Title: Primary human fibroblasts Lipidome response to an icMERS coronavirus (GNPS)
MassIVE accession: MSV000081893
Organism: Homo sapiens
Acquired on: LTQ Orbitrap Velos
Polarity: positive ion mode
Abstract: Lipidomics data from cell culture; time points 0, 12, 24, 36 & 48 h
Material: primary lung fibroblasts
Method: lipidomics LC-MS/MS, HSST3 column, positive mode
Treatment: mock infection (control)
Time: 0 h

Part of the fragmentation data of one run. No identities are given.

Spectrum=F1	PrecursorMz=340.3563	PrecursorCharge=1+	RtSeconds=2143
m/z,Relative intensity
340.3601,50
323.3163,6
322.2651,21
313.2371,4
312.3728,100
310.3820,13
304.2831,4
298.3637,3
282.2778,4
242.2676,9

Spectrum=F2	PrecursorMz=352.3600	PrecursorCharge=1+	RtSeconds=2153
m/z,Relative intensity
335.3233,29
334.3008,100
317.2967,4
316.3658,10
310.3569,15
307.3134,4
294.2979,5
293.1967,5
292.2755,6
282.2988,13
268.2354,24
267.2848,4
266.2699,5
265.2664,7
264.1647,4
254.1991,15
250.2527,3
247.3094,3
222.2310,5
212.2061,7
198.1618,12
170.2043,4
165.1896,7
156.1554,4
138.1422,3
125.1525,4
123.1372,4
109.1258,7

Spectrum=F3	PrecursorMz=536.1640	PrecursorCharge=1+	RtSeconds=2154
m/z,Relative intensity
503.1075,3
415.0355,46
359.0276,16
344.9756,19
341.0168,8
326.9653,5
299.0610,100
281.0505,65
239.0943,6
225.0424,4
223.0630,10
221.0839,11
167.0551,13
149.0446,54
147.0652,4

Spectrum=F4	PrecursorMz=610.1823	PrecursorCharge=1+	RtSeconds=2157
m/z,Relative intensity
418.9943,6
415.0352,10
400.9836,10
355.0689,100
344.9759,4
299.0608,20
285.0087,28
281.0503,14
266.9980,4
239.0941,16
221.0837,27
167.0549,4
149.0444,16

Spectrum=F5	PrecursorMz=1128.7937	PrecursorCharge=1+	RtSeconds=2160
m/z,Relative intensity
1111.8795,27
531.3935,4
359.3469,4
271.2314,3
255.2454,100
227.1510,11

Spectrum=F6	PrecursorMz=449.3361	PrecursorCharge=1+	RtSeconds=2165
m/z,Relative intensity
433.2414,4
432.2875,15
431.3932,100
421.4812,5
419.4714,31
417.4826,5
413.4032,9
405.4212,4
403.4904,7
393.3622,4
391.3544,14
389.3623,9
365.3772,4
361.3662,4
337.3643,5
307.3245,4
193.2253,3
179.1847,4
123.0646,5

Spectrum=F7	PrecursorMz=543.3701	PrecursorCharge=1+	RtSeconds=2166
m/z,Relative intensity
533.8802,5
527.7327,4
526.4481,42
525.4501,100
524.5765,13
508.3965,20
507.5898,8
500.5524,3
499.4261,4
497.5479,4
496.3191,4
487.4747,29
485.5202,22
484.4134,5
483.4010,26
480.3325,5
469.4245,10
467.4065,6
459.3279,4
458.1938,4
449.3973,4
445.4154,4
439.3784,3
431.4430,6
429.3854,6
426.4914,9
411.3272,4
408.2040,4
393.4853,6
389.4377,5
371.3823,3
370.4533,4
297.2940,4
268.9596,3
263.2667,4
201.1829,4

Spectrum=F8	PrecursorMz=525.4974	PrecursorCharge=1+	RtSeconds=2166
m/z,Relative intensity
478.7619,16
469.1135,36
465.2019,23
443.3383,15
418.8924,15
363.3731,37
297.2023,22
268.2943,23
260.8123,18
255.1199,100
197.1138,21
185.0755,20
184.0729,78
165.1272,15
146.8398,17
104.1071,24
101.9514,14
97.0066,14

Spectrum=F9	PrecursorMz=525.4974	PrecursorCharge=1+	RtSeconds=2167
m/z,Relative intensity
509.1343,44
508.5167,33
507.5096,100
506.8366,12
493.4870,8
489.4605,12
481.4467,8
480.4837,4
479.4271,6
470.4378,10
469.3742,13
467.4497,21
466.3360,3
465.5244,19
463.3958,4
453.6665,3
448.4775,4
437.3743,5
435.4962,4
424.2965,5
412.3128,3
411.4631,4
409.4249,6
405.3186,3
393.4634,5
383.4135,3
379.3141,6
377.4312,4
371.3789,3
339.3698,3
335.2689,5
309.2325,4
297.3108,4
281.3462,4
256.1362,3
255.1909,9

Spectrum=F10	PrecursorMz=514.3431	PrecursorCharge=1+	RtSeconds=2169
m/z,Relative intensity
514.3435,30
458.2803,64
402.2179,100
346.1555,12
326.1868,4
270.1244,12
252.1141,17

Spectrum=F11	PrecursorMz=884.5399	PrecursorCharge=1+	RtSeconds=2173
m/z,Relative intensity
854.3286,5
797.4946,17
757.6819,5
730.2875,6
700.0818,5
624.6373,6
456.1705,5
283.2616,9
255.2298,7
227.1997,100
199.1690,7
186.0788,5
184.0726,21
163.0212,5
109.0623,5
106.8787,6

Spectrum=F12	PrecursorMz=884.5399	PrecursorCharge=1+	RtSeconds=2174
m/z,Relative intensity
867.7388,47
866.7535,77
866.0507,26
852.8239,11
849.7915,26
848.7397,8
840.5365,14
831.6708,10
826.5619,41
825.4923,39
822.1451,9
817.6957,8
808.6792,14
798.6333,10
797.6600,78
793.5253,9
773.6128,8
758.5529,10
742.5308,10
701.3240,11
699.6661,15
694.9539,11
663.6212,8
654.8490,14
624.5800,13
600.1521,13
587.3530,11
579.6358,13
525.3810,8
521.1475,9
512.1206,9
459.3678,9
404.2546,11
283.1871,14
255.2572,9
227.0826,100

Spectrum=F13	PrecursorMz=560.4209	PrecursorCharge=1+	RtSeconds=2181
m/z,Relative intensity
544.2174,5
543.3926,71
542.4616,100
541.5262,50
528.4674,8
527.5096,11
525.4669,10
524.5466,9
523.7695,5
516.4764,14
515.3817,13
514.7380,6
507.4308,6
504.3498,19
503.5743,14
502.3959,29
501.3622,12
500.3744,17
498.3542,17
485.5898,5
484.3905,5
475.3347,6
473.3399,77
472.4823,7
448.3900,12
442.2452,11
441.4767,6
434.0977,7
431.4016,7
417.2305,7
415.4193,11
399.3654,8
259.2470,6
255.2355,9
227.0993,5
123.1437,6

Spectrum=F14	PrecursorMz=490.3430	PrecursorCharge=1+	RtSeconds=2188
m/z,Relative intensity
474.3343,9
473.3817,69
472.4198,100
460.4945,4
458.4977,5
455.3849,20
454.5099,13
447.3417,4
446.4079,3
445.5020,7
444.7928,4
443.4295,5
434.4363,8
433.3448,6
431.4374,8
430.3163,13
429.4395,3
413.1894,4
405.3281,6
403.1924,6
402.1653,9
400.9548,5
389.3513,3
377.2219,3
376.4084,3
373.3574,4
371.1641,4
361.9119,5
358.6708,5
351.3686,5
329.2049,6
294.3474,3
279.1911,3
206.2250,3
123.0933,4

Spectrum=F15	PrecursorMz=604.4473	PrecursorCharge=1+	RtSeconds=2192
m/z,Relative intensity
595.7525,13
587.3996,58
586.5834,63
585.7664,6
574.2823,5
573.2735,4
572.1426,5
569.4825,14
568.7821,16
562.2427,5
559.3636,4
558.3331,5
546.4821,17
545.5009,17
544.5316,16
542.6741,7
541.5362,4
540.4216,5
530.4823,5
528.4633,8
527.8239,4
519.3995,8
517.4517,4
516.4514,4
515.4119,4
506.3824,6
492.7173,9
491.4640,4
474.4795,4
473.5265,5
459.4588,5
416.3157,4
319.3311,5
309.2486,6
263.2816,4
132.0544,100

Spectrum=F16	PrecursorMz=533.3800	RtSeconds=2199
m/z,Relative intensity
516.4470,9
515.5120,34
514.5192,9
497.4977,4
489.4755,4
477.5146,3
475.4337,11
474.3637,100
473.4284,37
459.4401,5

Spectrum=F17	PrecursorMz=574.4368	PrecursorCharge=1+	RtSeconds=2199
m/z,Relative intensity
516.3491,5
515.3458,4
417.2560,4
283.2623,9
256.2340,9
255.2308,25
228.2032,6
227.1998,27
199.1679,11
133.0852,3
102.1274,100
102.0911,5

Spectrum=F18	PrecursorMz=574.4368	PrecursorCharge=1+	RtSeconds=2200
m/z,Relative intensity
565.8967,5
557.3764,35
556.5077,51
555.5668,27
546.6256,5
542.5542,9
539.4367,9
538.5648,4
530.4365,5
529.4927,5
521.3953,4
518.4698,15
517.3887,15
516.3992,100
515.4376,27
514.4165,8
511.4931,3
510.7967,4
500.4002,5
497.4384,3
489.4390,9
486.3463,4
475.4462,6
473.3509,50
462.4832,5
429.3855,3
427.4021,6
417.2384,4
363.1275,3
284.2619,5
283.2209,16
256.2092,12
255.2088,38
228.0713,9
227.1988,30
199.1074,8

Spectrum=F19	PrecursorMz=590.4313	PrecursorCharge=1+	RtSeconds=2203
m/z,Relative intensity
574.2324,3
573.4175,100
572.4649,30
558.3909,7
555.2989,4
546.3098,3
532.4746,3
531.4005,7
530.4264,8

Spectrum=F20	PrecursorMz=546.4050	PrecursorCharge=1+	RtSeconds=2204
m/z,Relative intensity
528.4856,9
520.0008,3
490.2784,4
487.2820,6
473.3158,59
434.2124,5
420.2367,24
419.2249,5
417.2536,100
378.0734,3
364.1738,53
363.1703,32
362.1812,7
361.1906,71
308.1103,9
307.1122,4
291.2313,21
247.2044,13
225.9241,4
210.1847,6
209.1160,4
177.1103,9
165.0908,13
147.0805,4
135.0795,4
133.0854,32
123.1163,5
123.0800,12
121.0644,8
109.1008,5
105.0282,3
96.9027,3

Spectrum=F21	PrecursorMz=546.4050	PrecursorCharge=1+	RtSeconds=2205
m/z,Relative intensity
529.4514,54
528.5189,27
527.5759,6
511.4196,4
490.3776,22
489.3984,3
488.5979,4
486.4022,5
476.4998,6
473.3428,100
417.3225,3

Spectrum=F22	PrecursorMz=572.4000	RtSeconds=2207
m/z,Relative intensity
514.3428,100
458.2798,11
100.1118,11

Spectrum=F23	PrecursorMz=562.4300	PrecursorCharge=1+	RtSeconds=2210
m/z,Relative intensity
553.6461,10
545.5078,36
544.4927,75
543.5688,19
533.5230,3
530.6628,5
529.8296,3
527.3777,13
526.5377,10
518.5129,4
517.5648,4
506.4601,13
505.4761,5
504.5041,11
503.4482,10
502.5906,8
490.6823,3
488.4432,3
486.4067,7
484.3486,4
478.1103,4
477.2664,4
476.4074,5
475.4422,15
474.6841,6
473.4365,7
472.3802,4
468.0377,4
467.2104,100
461.2915,3
450.2859,4
407.1639,6
363.1789,5
329.0799,3
325.2708,3
235.1466,4

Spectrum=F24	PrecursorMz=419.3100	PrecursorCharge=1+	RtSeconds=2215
m/z,Relative intensity
402.3811,5
401.3833,24
373.4108,3
363.9199,4
363.2200,100
362.2230,27
361.3647,4
307.3294,6
293.1654,39
289.1926,3
279.2443,3
275.0997,45
261.1486,4
167.0029,6
149.0478,9
141.1657,3
127.1113,38
113.0711,4
85.1092,13

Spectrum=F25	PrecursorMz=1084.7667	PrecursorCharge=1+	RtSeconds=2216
m/z,Relative intensity
1067.7921,19
387.3394,3
299.2212,3
255.7769,6
255.1526,100
227.1435,39

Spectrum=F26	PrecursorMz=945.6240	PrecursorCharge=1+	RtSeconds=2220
m/z,Relative intensity
927.8243,4
887.5111,4
473.3371,100
417.2605,24
361.1885,26

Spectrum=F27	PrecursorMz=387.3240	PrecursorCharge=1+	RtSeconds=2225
m/z,Relative intensity
370.3417,28
369.2927,15
331.1597,4
219.1123,10
201.9229,3
201.0963,100
173.0780,8

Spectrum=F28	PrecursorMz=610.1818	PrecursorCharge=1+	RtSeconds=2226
m/z,Relative intensity
418.9937,16
415.0348,9
400.9832,27
359.0274,3
355.0685,100
344.9752,15
326.9643,4
299.0605,47
285.0085,95
281.0501,30
268.9771,3
266.9979,17
239.0940,31
225.0419,7
221.0835,52
167.0547,12
149.0443,48
147.0650,4

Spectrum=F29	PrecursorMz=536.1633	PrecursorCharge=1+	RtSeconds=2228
m/z,Relative intensity
503.1057,3
415.0349,45
359.0272,15
344.9750,21
341.0164,9
326.9644,7
299.0606,100
281.0501,66
239.0940,6
225.0417,4
223.0627,11
221.0836,12
167.0548,13
149.0443,52
147.0650,5

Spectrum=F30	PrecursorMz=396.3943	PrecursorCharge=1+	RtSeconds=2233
m/z,Relative intensity
379.2137,27
378.3523,100
368.4045,19
364.4185,9
361.2626,5
360.3673,12
352.3210,4
340.3798,3
338.3851,12
337.3383,8
336.2891,11
335.2396,3
309.2924,4
298.3551,6
295.3039,6
281.2266,4
267.2534,5
249.2347,4
193.1364,3

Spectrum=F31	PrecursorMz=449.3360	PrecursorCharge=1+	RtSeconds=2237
m/z,Relative intensity
433.0753,3
432.2683,7
431.4225,100
430.8081,7
419.4867,14
417.4483,4
413.4521,6
393.3004,5
391.3401,12
389.4119,7
361.3750,4
347.3187,3
333.3640,3
309.3741,4
307.3357,4
165.0544,5
123.1524,6

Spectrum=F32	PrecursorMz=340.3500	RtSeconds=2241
m/z,Relative intensity
323.3854,90
322.3980,100
305.3697,45
303.3641,5
269.3248,4
255.3157,4
241.2777,4
213.2125,4
199.2230,4

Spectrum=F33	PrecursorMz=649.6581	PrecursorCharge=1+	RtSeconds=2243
m/z,Relative intensity
632.4534,3
631.5703,10
593.4958,4
589.5790,4
575.5536,3
338.3682,100
312.2994,34

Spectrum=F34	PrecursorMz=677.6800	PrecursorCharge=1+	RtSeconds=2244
m/z,Relative intensity
631.0667,6
567.1558,7
561.4285,5
338.3383,10
309.2803,11
243.1146,5
213.1460,11
201.0900,12
184.0728,100
152.0494,6
144.8831,5
125.9041,6
112.0105,7
92.9159,5

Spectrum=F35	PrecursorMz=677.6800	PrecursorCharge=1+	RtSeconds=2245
m/z,Relative intensity
659.5320,9
341.1617,3
340.3593,50
339.3556,100
338.3755,55
323.3985,3

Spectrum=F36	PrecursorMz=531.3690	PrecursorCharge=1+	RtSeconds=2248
m/z,Relative intensity
523.0617,4
514.4175,15
513.4587,100
503.5095,4
501.5876,5
499.5056,7
496.3868,4
495.4635,13
488.3447,6
487.4772,7
485.3889,5
475.3360,42
474.5591,8
473.3529,28
471.3932,17
470.1756,5
459.3513,15
446.2186,4
419.3903,7
418.4213,28
417.4038,4
414.6633,4
413.1965,4
405.3206,6
403.3110,8
401.2781,7
387.3665,6
377.3654,5
333.3223,6
325.2835,5
321.3748,4
303.2689,4
293.2621,4
269.2103,5
255.1884,4
237.1610,5

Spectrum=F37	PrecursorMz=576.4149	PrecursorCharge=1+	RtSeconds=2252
m/z,Relative intensity
560.1060,6
559.3796,78
558.5053,100
557.5737,27
548.6301,4
544.6295,7
541.5459,9
540.6775,10
533.4028,14
531.5569,9
530.5606,8
529.2628,7
519.5735,6
518.5393,17
517.5064,12
516.4856,12
515.5425,13
514.6568,6
513.4531,8
502.4959,9
501.5182,5
491.1694,5
489.4144,8
476.4914,11
475.4886,6
464.3729,6
461.5455,7
449.7191,4
433.3510,4
431.3546,5
422.3574,5
371.3439,4
363.3863,5
360.3372,9
309.3679,18
203.0766,4

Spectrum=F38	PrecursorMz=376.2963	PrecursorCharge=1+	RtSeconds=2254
m/z,Relative intensity
374.2715,45
358.3444,83
358.2509,35
320.1099,100
319.1059,50
302.1861,50
299.7329,29
228.9653,40
186.2403,32
177.8798,33
125.9870,29
123.1165,72
123.0799,42
109.1010,56
106.8740,28

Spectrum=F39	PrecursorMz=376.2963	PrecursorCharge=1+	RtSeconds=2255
m/z,Relative intensity
359.2924,100
358.2744,94
344.2417,16
341.2484,48
340.3595,17
321.1972,14
320.2291,27
316.1932,10
313.1770,14
306.3261,14
299.2867,10
291.0110,5
263.2621,6
249.2718,7
246.2221,7
222.1590,9
215.2168,7
194.1764,6
193.2402,9
187.1634,6
179.1806,6
169.2196,10
166.1722,8
165.1432,8
156.9949,5
153.1758,5
151.1625,6
139.1285,8
137.0275,7
132.1359,5
121.1448,6
111.0534,6
99.0955,15
97.0931,8
95.0776,15
81.1132,5

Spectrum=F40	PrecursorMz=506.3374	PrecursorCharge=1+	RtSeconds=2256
m/z,Relative intensity
489.4842,20
488.5243,100
487.5912,8
478.4236,5
476.7295,4
474.4609,5
471.4520,7
462.5246,5
459.5389,5
449.6703,4
448.4610,11
447.4193,5
446.4193,8
432.0465,3
418.3794,5
415.3265,4
408.3063,9
393.4288,3
378.3017,4
373.4475,5
334.2304,4
332.2985,3
250.2047,4
169.1436,4
